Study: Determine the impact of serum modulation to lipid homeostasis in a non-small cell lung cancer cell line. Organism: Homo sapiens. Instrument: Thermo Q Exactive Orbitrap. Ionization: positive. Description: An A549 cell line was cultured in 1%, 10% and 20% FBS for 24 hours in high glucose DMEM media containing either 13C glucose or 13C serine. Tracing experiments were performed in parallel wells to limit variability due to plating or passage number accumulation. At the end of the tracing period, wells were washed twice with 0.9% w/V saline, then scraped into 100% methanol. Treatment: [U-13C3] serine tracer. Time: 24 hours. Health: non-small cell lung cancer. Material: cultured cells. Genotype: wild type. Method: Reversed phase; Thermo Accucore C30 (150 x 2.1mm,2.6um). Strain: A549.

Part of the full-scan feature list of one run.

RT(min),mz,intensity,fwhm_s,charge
19.92,591.496,5.0e6,6,1
19.92,780.590,1.3e6,6,1
19.93,612.557,2.8e7,6,1
19.93,586.541,1.4e7,6,1
19.93,313.274,5.5e6,6,1
19.93,577.519,5.1e6,6,1
19.93,339.289,3.9e6,6,1
19.93,551.504,3.7e6,5,1
19.93,1186.017,7.8e5,5,1
19.93,1212.033,7.7e5,5,1
19.94,638.573,9.6e6,6,1
19.94,617.512,8.9e6,7,1
19.94,603.535,1.2e6,6,1
19.94,633.486,1.1e6,7,1
19.95,643.527,2.4e6,6,1
19.95,800.656,1.1e6,19,1
19.97,662.572,1.1e6,5,1
20.00,649.623,2.9e6,5,1
20.00,829.679,1.2e6,10,1
20.00,848.652,1.0e6,17,1
20.00,627.641,8.4e6,5,1
20.00,609.631,3.6e6,5,1
20.04,813.685,9.1e7,10,1
20.04,748.621,1.3e7,12,1
20.04,822.740,7.9e6,10,1
20.04,835.666,7.8e6,9,1
20.04,810.683,1.3e6,5,1
20.04,796.621,8.8e5,14,1
20.05,774.636,1.8e7,12,1
20.08,681.618,4.0e6,5,1
20.08,686.574,1.1e6,6,1
20.10,826.675,1.1e6,6,1
20.12,548.504,2.7e6,6,1
20.14,824.651,1.1e6,17,-
20.14,646.613,1.0e6,5,1
20.14,850.667,9.6e5,13,1
20.15,842.663,8.3e6,15,1
20.15,774.603,1.2e6,12,1
20.15,869.683,8.2e5,21,-
20.16,980.279,2.0e7,6,1
20.18,811.658,9.8e5,9,1
20.18,839.699,9.7e5,12,-
20.20,787.670,2.4e7,12,1
20.20,790.633,4.2e6,12,1
20.20,892.679,9.6e5,12,1
20.21,816.649,1.3e7,15,1
20.21,809.651,1.8e6,10,1
20.28,868.679,1.7e6,22,-
20.29,631.604,1.3e7,5,1
20.29,636.559,5.4e6,5,1
20.29,596.566,2.0e6,5,1
20.29,344.321,1.2e6,5,1
20.29,332.321,1.1e6,5,1
20.29,626.572,8.2e5,8,1
20.36,817.706,5.2e6,10,1
20.45,827.701,1.2e6,11,-
20.46,1054.300,1.4e7,5,1
20.46,593.599,8.2e6,7,1
20.49,791.692,1.6e6,11,1
20.55,508.546,2.0e6,5,1
20.61,833.702,1.4e6,11,1
20.61,603.533,9.4e5,6,1
20.62,801.686,4.8e6,12,1
20.62,666.603,1.7e6,6,1
20.62,581.550,1.4e6,6,1
20.62,598.577,1.2e6,6,1
20.63,828.694,9.9e6,6,1
20.63,850.674,2.2e6,6,1
20.63,810.682,1.2e6,5,1
20.65,313.274,2.1e6,6,1
20.65,572.561,1.1e6,6,1
20.66,614.572,1.3e7,5,1
20.66,640.588,1.1e7,6,1
20.66,619.527,4.1e6,6,1
20.66,555.535,2.9e6,6,1
20.66,579.535,2.9e6,6,1
20.66,341.305,2.2e6,6,1
20.66,605.551,1.6e6,5,1
20.66,577.516,1.4e6,6,1
20.66,537.524,1.0e6,6,1
20.66,339.289,9.5e5,6,1
20.67,645.543,2.8e6,7,1
20.68,656.583,8.5e5,11,1
20.69,655.673,1.3e7,6,1
20.69,637.663,5.2e6,6,1
20.69,677.655,3.9e6,5,1
20.69,654.667,9.0e5,5,-
20.70,648.629,3.5e6,5,1
20.70,630.619,1.3e6,5,1
20.70,672.618,1.1e6,5,1
20.71,670.611,9.2e5,5,1
20.72,1128.318,1.3e7,6,1
20.80,814.706,3.5e6,5,-
20.80,812.699,2.9e6,5,1
20.81,836.687,1.0e6,5,-
20.84,841.716,2.5e6,11,1
20.91,870.695,6.9e6,13,1
20.91,896.710,1.1e6,18,1
20.92,844.679,4.6e6,14,1
20.92,802.669,1.1e6,13,1
20.92,920.710,9.2e5,11,1
20.94,815.701,4.3e7,12,1
20.94,837.682,3.3e6,10,1
20.94,872.700,8.5e5,12,1
20.95,648.628,1.9e6,5,1
20.97,1203.336,1.5e7,5,1
20.97,1202.335,1.2e7,5,-
21.13,668.646,1.4e6,5,1
21.13,666.639,9.9e5,5,1
21.18,1276.355,1.1e7,6,1
21.21,536.577,1.8e6,5,1
21.30,565.605,2.6e6,5,1
21.30,684.614,8.9e5,7,1
21.31,642.604,2.6e6,6,1
21.31,647.559,9.4e5,6,1
21.32,668.619,9.6e5,9,1
21.34,583.566,2.2e6,5,1
21.34,605.548,1.6e6,5,1
21.34,600.593,1.2e6,5,1
21.39,1351.374,1.1e7,6,1
21.39,1350.374,8.1e6,5,-
21.45,650.645,6.6e6,6,-
21.45,832.670,8.6e5,7,1
21.46,652.651,9.7e6,6,1
21.46,651.648,4.7e6,5,-
21.46,634.641,3.6e6,5,1
21.46,674.633,3.2e6,5,1
21.46,632.634,2.6e6,5,1
21.46,672.627,2.1e6,5,1
21.53,732.617,8.5e5,6,1
21.56,699.596,2.8e7,7,1
21.56,721.578,5.3e6,7,1
21.67,898.727,2.3e6,19,1
21.67,654.667,7.8e5,5,1
21.84,872.711,2.5e6,29,1
21.84,584.561,1.7e6,6,1
21.84,696.650,7.8e5,6,1
21.92,966.755,8.7e5,8,1
21.92,712.645,8.4e5,8,1
21.98,882.734,3.7e6,6,1
22.17,731.692,9.3e6,6,1
22.17,736.647,1.1e6,6,1
22.19,757.708,1.8e7,6,1
22.19,762.662,2.5e6,6,1
22.20,866.723,1.5e6,8,1
22.20,512.472,8.8e5,6,1
22.23,892.739,1.2e6,10,1
22.49,994.786,4.6e6,6,1
22.52,968.771,5.2e6,5,1
22.54,792.707,9.0e5,12,-
22.55,740.676,1.1e6,8,1
22.56,612.592,8.4e5,7,1
22.72,996.801,3.1e6,6,1
22.72,900.741,1.5e6,27,-
22.72,944.770,1.0e6,6,1
22.75,970.786,4.0e6,6,1
22.77,785.738,2.4e7,6,1
22.77,790.693,3.3e6,5,1
22.77,540.503,1.0e6,6,1
22.77,874.725,8.0e5,25,1
22.79,920.770,1.1e7,12,1
22.80,901.744,8.9e5,24,-
22.81,894.754,1.6e7,9,1
22.81,899.709,1.4e6,9,1
22.82,880.717,8.7e6,6,1
22.82,925.724,9.9e5,11,-
22.82,885.672,8.0e5,6,1
22.84,868.739,6.6e6,5,1
22.86,1022.816,1.8e6,6,1
22.89,996.801,3.4e6,6,1
22.89,946.785,2.8e6,12,1
22.94,796.738,7.7e5,6,1
23.07,896.770,5.2e6,9,1
23.08,870.755,2.9e6,8,1
23.11,934.785,1.3e6,8,1
23.13,908.770,1.9e6,7,1
23.14,825.693,9.1e5,13,1
23.15,820.739,8.0e6,13,1
23.15,998.816,2.5e6,7,1
23.16,794.723,6.5e6,10,1
23.17,768.707,2.8e6,7,1
23.17,972.801,2.1e6,9,1
23.19,922.786,5.9e6,10,1
23.24,846.754,4.9e6,16,1
23.30,1024.831,1.0e6,13,1
23.32,752.712,8.0e5,7,1
23.35,726.696,7.9e5,7,1
23.40,910.785,8.9e5,9,1
23.41,972.800,1.1e6,6,1
23.42,953.755,2.4e6,6,1
23.43,948.800,2.8e7,7,1
23.43,1000.831,1.0e6,8,-
23.45,835.757,1.1e6,11,-
23.45,922.785,5.6e7,7,1
23.45,927.740,4.3e6,7,1
23.45,943.713,1.3e6,7,1
23.46,700.626,1.0e6,7,1
23.47,834.753,2.1e6,10,-
23.48,808.738,1.5e6,8,1
23.49,813.769,2.9e7,6,1
23.49,896.769,2.3e7,6,1
23.49,974.816,1.8e6,14,1
23.49,860.769,1.1e6,16,1
23.49,812.763,9.3e5,5,-
23.49,540.503,9.3e5,5,1
23.50,818.724,2.9e6,6,1
23.50,901.724,1.9e6,6,1
23.50,782.722,9.1e5,7,-
23.52,872.770,2.9e6,23,1
23.71,929.756,1.7e6,7,1
23.72,924.801,1.8e7,8,1
23.75,898.785,9.4e6,9,1
23.75,880.743,9.5e5,17,1
23.75,903.740,8.6e5,10,1
23.77,874.785,1.6e7,17,1
23.78,879.740,1.5e6,18,-
23.79,869.698,7.6e5,11,1
23.80,848.769,4.0e7,12,1
23.81,853.724,4.0e6,12,1
23.81,936.800,1.6e6,8,1
23.82,549.487,9.9e5,10,1
23.84,976.832,6.4e6,8,1
23.84,827.709,3.3e6,8,1
23.85,822.754,3.3e7,9,1
23.87,950.816,1.7e7,7,1
23.87,955.771,1.2e6,7,1
23.87,801.693,1.2e6,7,1
23.88,796.738,1.2e7,7,1
23.94,1002.847,7.9e5,14,-
24.07,893.833,1.4e7,6,1
24.08,938.815,7.7e5,23,1
24.12,888.801,2.6e6,13,1
24.15,862.785,6.7e6,9,1
24.16,841.801,2.9e7,6,1
24.16,846.756,2.9e6,6,1
24.16,840.795,8.5e5,6,-
24.17,950.816,1.9e7,7,1
24.17,955.771,1.4e6,7,1
24.18,919.848,8.3e6,6,1
24.21,926.815,1.1e7,7,1
24.21,836.770,4.7e6,8,1
24.22,924.801,1.5e7,6,1
24.22,929.755,1.1e6,6,1
24.23,900.801,6.2e6,29,1
24.23,810.754,1.9e6,7,1
24.26,867.817,2.0e7,7,1
24.26,872.772,2.3e6,6,1
24.43,914.816,1.2e6,8,1
24.45,907.771,3.0e6,7,1
24.46,952.832,8.3e6,9,1
24.47,902.816,3.3e7,9,1
24.47,392.191,5.4e6,981,-
24.47,816.422,1.9e6,1075,-
24.48,603.534,1.2e6,8,1
24.49,900.800,2.6e6,7,1
24.50,881.755,8.2e6,8,1
24.50,1004.863,1.5e6,16,-
24.50,876.800,1.0e8,8,1
24.50,926.816,7.0e6,10,1
24.50,897.729,1.6e6,8,1
24.50,641.320,1.3e6,1105,-
24.51,568.296,7.5e7,1137,1
24.52,1005.866,1.1e6,16,1
24.53,577.518,3.1e6,8,1
24.56,908.805,1.8e6,8,1
24.57,850.785,8.7e7,8,1
24.57,855.740,7.3e6,8,1
24.57,871.714,1.5e6,8,1
24.60,978.847,5.2e6,9,1
24.60,551.503,1.6e6,9,1
24.62,824.770,3.0e7,6,1
24.62,829.725,2.6e6,7,1
24.62,882.789,2.1e6,6,1
24.70,688.602,2.7e6,7,1
24.70,369.351,8.7e5,7,1
24.78,928.834,4.6e6,8,1
24.81,838.786,1.0e6,9,1
24.81,1004.863,7.7e5,10,-
24.82,916.833,1.4e6,11,1
24.86,947.880,3.0e6,6,1
24.88,890.818,5.1e6,9,1
24.92,884.806,8.0e5,7,1
24.93,980.864,1.4e6,28,-
24.94,714.618,4.4e7,7,1
24.94,369.351,9.4e6,7,1
24.94,978.848,1.4e6,9,1
24.95,719.573,5.6e6,8,1
24.95,735.547,1.2e6,7,1
24.96,864.802,5.1e6,8,1
24.96,954.848,3.1e6,8,1
25.00,952.833,1.2e6,8,1
25.01,838.786,1.6e6,8,-
25.04,839.789,8.2e5,8,-
25.12,981.867,8.9e5,29,-
25.18,930.849,8.3e6,9,1
25.18,1006.879,1.3e6,12,1
25.21,664.602,1.2e6,8,1
25.26,904.833,4.1e7,9,1
25.26,909.787,3.6e6,9,1
25.26,925.761,8.1e5,8,1
25.34,878.817,5.7e7,7,1
25.34,690.618,1.2e7,7,1
25.34,883.772,4.9e6,8,1
25.34,369.351,4.4e6,11,1
25.34,695.573,1.2e6,7,1
25.34,899.745,9.8e5,7,1
25.41,852.801,2.5e7,7,1
25.41,857.756,2.4e6,7,1
25.42,721.589,8.9e5,8,1
25.43,716.634,9.1e6,8,1
25.44,910.822,1.1e6,6,1
25.56,956.864,1.2e6,26,1
25.57,747.605,1.1e6,8,1
25.58,742.650,9.4e6,8,1
25.58,1032.895,8.5e5,9,1
25.67,918.849,1.1e6,11,-
25.73,892.834,2.2e6,7,1
25.73,862.823,1.5e6,8,1
25.80,836.807,3.0e6,7,1
25.80,647.647,2.6e6,7,1
25.80,866.817,8.2e5,6,1
25.84,640.603,5.1e6,8,1
25.84,1263.171,8.5e5,6,1
25.92,369.351,5.7e6,19,1
25.93,666.619,9.0e6,8,1
25.93,810.791,1.4e6,7,1
25.94,671.573,9.2e5,8,1
25.98,699.678,6.3e6,7,1
25.98,958.880,2.2e6,15,1
25.98,376.395,2.0e6,11,1
26.01,692.634,2.7e6,15,1
26.05,932.865,7.1e6,10,1
26.05,725.694,3.5e6,7,1
26.09,718.650,4.0e6,8,1
26.15,906.849,1.3e7,8,1
26.15,911.804,1.2e6,8,1
26.25,880.834,9.4e6,7,1
26.34,744.666,1.8e6,13,1
26.34,654.618,1.6e6,8,1
26.38,1060.926,1.0e6,7,1
26.43,770.681,6.5e6,8,1
26.63,1034.910,8.2e5,10,1
26.69,864.838,1.2e6,8,1
26.76,675.677,3.3e6,7,1
26.76,986.911,2.3e6,12,1
26.77,376.395,1.7e6,7,1
26.78,838.821,1.1e6,7,1
26.79,1326.276,1.4e6,6,1
26.81,1324.188,1.1e6,7,1
26.82,1319.234,8.2e6,6,1
26.83,668.634,2.6e7,8,1
26.83,369.351,1.4e7,8,1
26.83,960.895,4.8e6,11,1
26.83,673.588,2.4e6,9,1
26.88,694.649,1.6e6,9,1
26.94,720.665,1.1e6,8,1
27.00,934.880,2.7e6,16,1
27.06,642.618,5.5e6,8,1
27.06,1267.203,2.6e6,6,1
27.06,647.573,8.2e5,8,1
27.12,772.696,2.1e6,7,1
27.12,908.864,2.1e6,9,1
27.59,1014.942,1.8e6,10,1
27.66,988.927,4.1e6,8,1
27.82,696.665,2.3e6,8,1
27.83,369.351,1.1e6,9,1
27.93,962.911,3.4e6,10,1
28.05,936.895,1.4e6,8,1
28.13,670.649,1.7e6,8,1
28.13,369.351,1.2e6,8,1
28.71,1016.958,1.7e6,8,1
28.81,990.943,3.6e6,9,1
28.82,724.696,8.5e5,8,1
28.93,964.926,1.5e6,9,1
29.65,1018.973,9.5e5,9,1
29.84,752.727,1.7e6,8,1
30.22,338.341,2.9e6,879,-
30.58,320.170,1.2e7,982,1
30.91,780.759,1.1e6,10,1
30.98,371.101,1.0e6,968,-
31.21,223.063,9.8e5,897,-
31.29,341.108,1.1e6,911,1
31.29,393.194,9.6e5,970,-
31.59,640.317,4.8e6,987,-
32.67,570.301,4.5e6,982,-
32.99,524.270,8.8e5,981,-
33.53,514.286,2.4e6,983,-
33.73,586.270,7.8e5,977,-
34.25,239.106,1.0e7,66,-
34.31,240.109,8.5e5,66,-
34.38,261.088,2.4e6,65,-
34.45,283.069,2.3e6,68,1
34.56,365.105,8.1e5,54,-
34.59,255.100,1.4e6,58,-
34.84,589.225,1.8e6,40,1
34.84,397.146,1.3e6,67,1
34.85,573.251,5.8e6,55,1
34.85,325.125,4.0e6,67,-
35.77,220.039,9.2e5,3,-
